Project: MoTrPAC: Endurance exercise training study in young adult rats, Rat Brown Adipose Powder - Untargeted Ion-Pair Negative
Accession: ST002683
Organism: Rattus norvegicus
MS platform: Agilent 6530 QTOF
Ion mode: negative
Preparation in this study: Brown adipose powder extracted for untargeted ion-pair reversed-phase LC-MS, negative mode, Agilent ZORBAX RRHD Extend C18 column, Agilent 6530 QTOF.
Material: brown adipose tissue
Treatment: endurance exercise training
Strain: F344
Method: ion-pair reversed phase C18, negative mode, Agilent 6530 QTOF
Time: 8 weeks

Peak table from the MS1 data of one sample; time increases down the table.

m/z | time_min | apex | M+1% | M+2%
1083.053 | 14.02 | 2.4e3 | - | -
1111.054 | 14.02 | 2.4e3 | - | -
1099.054 | 14.02 | 2.2e3 | - | -
401.886 | 14.06 | 9.6e3 | - | -
1081.683 | 14.06 | 8.3e3 | - | -
484.261 | 14.06 | 3.3e3 | - | -
1157.019 | 14.06 | 2.7e3 | - | -
1115.017 | 14.06 | 2.6e3 | - | -
1195.026 | 14.06 | 2.5e3 | - | -
1166.695 | 14.07 | 5.9e3 | - | -
1038.022 | 14.07 | 3.9e3 | - | -
1123.016 | 14.07 | 3.3e3 | - | -
1093.053 | 14.07 | 2.9e3 | - | -
1195.062 | 14.07 | 2.8e3 | 68 | 87
1113.058 | 14.07 | 2.7e3 | - | -
1171.061 | 14.07 | 2.5e3 | - | -
1193.062 | 14.07 | 2.5e3 | - | -
1179.056 | 14.07 | 2.4e3 | - | -
1137.051 | 14.07 | 2.3e3 | - | -
1103.055 | 14.07 | 2.2e3 | - | -
1109.050 | 14.07 | 2.1e3 | - | -
1091.051 | 14.07 | 2.0e3 | - | -
979.986 | 14.11 | 1.0e4 | 41 | -
911.733 | 14.11 | 8.8e3 | - | -
1167.017 | 14.11 | 3.1e3 | 61 | -
1101.015 | 14.11 | 2.8e3 | - | -
1081.013 | 14.11 | 2.8e3 | - | -
472.246 | 14.11 | 2.7e3 | - | -
1119.014 | 14.11 | 2.6e3 | - | -
1137.017 | 14.11 | 2.5e3 | - | -
1147.027 | 14.11 | 2.4e3 | - | -
1049.016 | 14.11 | 2.3e3 | - | -
741.784 | 14.12 | 1.1e4 | - | -
1129.050 | 14.12 | 4.6e3 | 51 | -
389.297 | 14.12 | 3.6e3 | - | -
1122.990 | 14.12 | 3.6e3 | - | -
1113.018 | 14.12 | 3.4e3 | - | -
1107.009 | 14.12 | 3.0e3 | - | -
1171.019 | 14.12 | 2.9e3 | - | -
467.271 | 14.12 | 2.8e3 | - | -
1183.016 | 14.12 | 2.8e3 | - | -
1029.010 | 14.12 | 2.7e3 | - | -
1135.021 | 14.12 | 2.6e3 | - | -
1045.004 | 14.12 | 2.6e3 | - | -
1111.012 | 14.12 | 2.5e3 | - | -
1193.022 | 14.12 | 2.3e3 | - | -
1005.010 | 14.12 | 2.2e3 | - | -
1047.015 | 14.12 | 2.1e3 | - | -
1010.017 | 14.12 | 2.1e3 | - | -
990.993 | 14.14 | 2.4e3 | - | -
955.008 | 14.14 | 2.2e3 | - | -
1142.026 | 14.14 | 2.1e3 | - | -
996.697 | 14.17 | 8.5e3 | - | -
1166.643 | 14.17 | 7.0e3 | - | -
1173.004 | 14.17 | 3.4e3 | - | -
1088.995 | 14.17 | 3.1e3 | - | -
1114.998 | 14.17 | 2.9e3 | - | -
1046.998 | 14.17 | 2.7e3 | - | -
1028.987 | 14.17 | 2.3e3 | - | -
447.297 | 14.17 | 2.3e3 | - | -
946.988 | 14.17 | 2.2e3 | - | -
402.279 | 14.17 | 2.1e3 | - | -
1081.670 | 14.19 | 7.8e3 | - | -
1151.000 | 14.19 | 3.4e3 | - | -
1197.005 | 14.19 | 3.2e3 | - | -
1161.000 | 14.19 | 3.1e3 | - | -
1084.995 | 14.19 | 2.9e3 | - | -
1086.993 | 14.19 | 2.7e3 | - | -
1068.999 | 14.19 | 2.6e3 | - | -
1129.019 | 14.19 | 2.6e3 | - | -
1042.995 | 14.19 | 2.4e3 | - | -
1162.030 | 14.19 | 2.4e3 | - | -
918.986 | 14.19 | 2.3e3 | - | -
954.000 | 14.19 | 2.1e3 | - | -
911.723 | 14.20 | 9.3e3 | - | -
564.269 | 14.20 | 7.1e3 | 40 | -
231.935 | 14.20 | 5.9e3 | - | -
1016.253 | 14.20 | 4.4e3 | 55 | -
1122.975 | 14.20 | 3.9e3 | - | -
868.021 | 14.20 | 3.5e3 | - | -
1132.998 | 14.20 | 3.5e3 | - | -
283.124 | 14.20 | 3.4e3 | - | -
1116.999 | 14.20 | 3.3e3 | - | -
1179.003 | 14.20 | 3.2e3 | - | -
1141.007 | 14.20 | 3.2e3 | - | -
1171.000 | 14.20 | 3.1e3 | - | -
1120.996 | 14.20 | 3.0e3 | - | -
1145.004 | 14.20 | 2.9e3 | - | -
1094.998 | 14.20 | 2.9e3 | - | -
1072.991 | 14.20 | 2.8e3 | - | -
1101.002 | 14.20 | 2.7e3 | 98 | -
1002.993 | 14.20 | 2.7e3 | - | -
1076.995 | 14.20 | 2.6e3 | - | -
1054.993 | 14.20 | 2.6e3 | - | -
1034.995 | 14.20 | 2.5e3 | - | -
1020.994 | 14.20 | 2.4e3 | - | -
468.264 | 14.20 | 2.4e3 | - | -
1004.994 | 14.20 | 2.4e3 | - | -
694.930 | 14.22 | 3.5e3 | - | -
1034.012 | 14.22 | 3.0e3 | - | -
1105.001 | 14.22 | 2.8e3 | - | -
994.996 | 14.22 | 2.5e3 | - | -
1013.001 | 14.22 | 2.3e3 | - | -
1128.003 | 14.22 | 2.2e3 | - | -
1001.001 | 14.22 | 2.1e3 | - | -
741.776 | 14.24 | 1.0e4 | - | -
826.750 | 14.24 | 9.6e3 | - | -
952.998 | 14.24 | 4.4e3 | - | -
1074.998 | 14.24 | 3.2e3 | - | -
1106.997 | 14.24 | 2.9e3 | - | -
1163.005 | 14.24 | 2.9e3 | - | -
1124.996 | 14.24 | 2.8e3 | - | -
496.290 | 14.24 | 2.7e3 | - | -
1090.998 | 14.24 | 2.7e3 | - | -
1066.996 | 14.24 | 2.6e3 | - | -
1044.988 | 14.24 | 2.6e3 | - | -
1041.005 | 14.24 | 2.4e3 | - | -
1012.987 | 14.24 | 2.3e3 | - | -
972.988 | 14.24 | 2.1e3 | - | -
554.278 | 14.24 | 2.0e3 | - | -
1191.005 | 14.25 | 2.9e3 | - | -
1050.996 | 14.25 | 2.9e3 | - | -
1088.024 | 14.25 | 2.8e3 | - | -
1073.007 | 14.25 | 2.8e3 | - | -
1071.007 | 14.25 | 2.5e3 | - | -
1026.993 | 14.25 | 2.5e3 | - | -
996.991 | 14.25 | 2.5e3 | - | -
1106.018 | 14.25 | 2.4e3 | - | -
1020.016 | 14.25 | 2.4e3 | - | -
1087.011 | 14.25 | 2.3e3 | - | -
401.881 | 14.27 | 1.1e4 | - | -
486.855 | 14.27 | 1.0e4 | - | -
656.803 | 14.27 | 1.0e4 | - | -
1037.985 | 14.27 | 4.4e3 | - | -
1131.006 | 14.27 | 3.5e3 | - | -
1152.011 | 14.27 | 3.2e3 | 88 | 91
1196.018 | 14.27 | 3.1e3 | - | -
1177.001 | 14.27 | 3.1e3 | - | -
1138.999 | 14.27 | 3.1e3 | - | -
1189.002 | 14.27 | 3.0e3 | - | -
1080.990 | 14.27 | 3.0e3 | - | -
1143.000 | 14.27 | 2.9e3 | - | -
1024.001 | 14.27 | 2.7e3 | - | -
1048.996 | 14.27 | 2.7e3 | - | -
1070.994 | 14.27 | 2.5e3 | - | -
984.982 | 14.27 | 2.2e3 | - | -
1050.023 | 14.27 | 2.1e3 | - | -
1026.068 | 14.27 | 2.1e3 | - | -
316.907 | 14.29 | 5.9e3 | - | -
434.267 | 14.29 | 5.6e3 | - | -
992.256 | 14.29 | 5.1e3 | 54 | -
484.257 | 14.29 | 4.5e3 | - | -
1037.995 | 14.29 | 3.9e3 | - | -
516.233 | 14.29 | 3.5e3 | - | -
1168.015 | 14.29 | 3.0e3 | - | -
976.000 | 14.29 | 2.8e3 | - | -
1092.007 | 14.29 | 2.8e3 | - | -
1164.014 | 14.29 | 2.7e3 | - | -
1056.996 | 14.29 | 2.7e3 | - | -
1060.013 | 14.29 | 2.7e3 | - | -
1090.020 | 14.29 | 2.6e3 | - | -
1036.997 | 14.29 | 2.4e3 | - | -
1008.986 | 14.29 | 2.4e3 | - | -
1016.993 | 14.29 | 2.2e3 | - | -
518.249 | 14.29 | 2.2e3 | - | -
686.181 | 14.29 | 2.1e3 | - | -
456.290 | 14.30 | 4.8e3 | 31 | -
980.985 | 14.30 | 4.2e3 | - | -
1112.010 | 14.30 | 3.4e3 | - | -
1092.998 | 14.30 | 3.0e3 | 92 | -
1154.997 | 14.30 | 3.0e3 | 91 | -
1082.996 | 14.30 | 3.0e3 | - | -
1174.002 | 14.30 | 2.9e3 | 96 | -
1102.998 | 14.30 | 2.9e3 | 106 | -
1158.996 | 14.30 | 2.9e3 | - | -
1106.007 | 14.30 | 2.8e3 | - | -
1149.000 | 14.30 | 2.8e3 | - | -
1018.006 | 14.30 | 2.6e3 | 86 | -
1044.004 | 14.30 | 2.5e3 | - | -
295.215 | 14.30 | 2.5e3 | - | -
1040.987 | 14.30 | 2.4e3 | - | -
1030.987 | 14.30 | 2.2e3 | - | -
1070.006 | 14.32 | 3.2e3 | - | -
1124.005 | 14.32 | 3.2e3 | - | -
1128.999 | 14.32 | 2.9e3 | 94 | -
1181.008 | 14.32 | 2.9e3 | - | -
1066.007 | 14.32 | 2.9e3 | - | -
1034.002 | 14.32 | 2.8e3 | - | -
1135.002 | 14.32 | 2.8e3 | 100 | -
992.000 | 14.32 | 2.7e3 | - | -
1028.001 | 14.32 | 2.6e3 | 96 | -
1056.005 | 14.32 | 2.6e3 | - | -
1009.999 | 14.32 | 2.4e3 | 92 | -
1063.000 | 14.32 | 2.3e3 | - | -
1024.990 | 14.32 | 2.3e3 | - | -
450.340 | 14.32 | 2.2e3 | - | -
987.998 | 14.32 | 2.2e3 | - | -
266.201 | 14.34 | 4.1e3 | - | -
527.295 | 14.34 | 3.6e3 | 37 | -
1184.999 | 14.34 | 3.0e3 | - | -
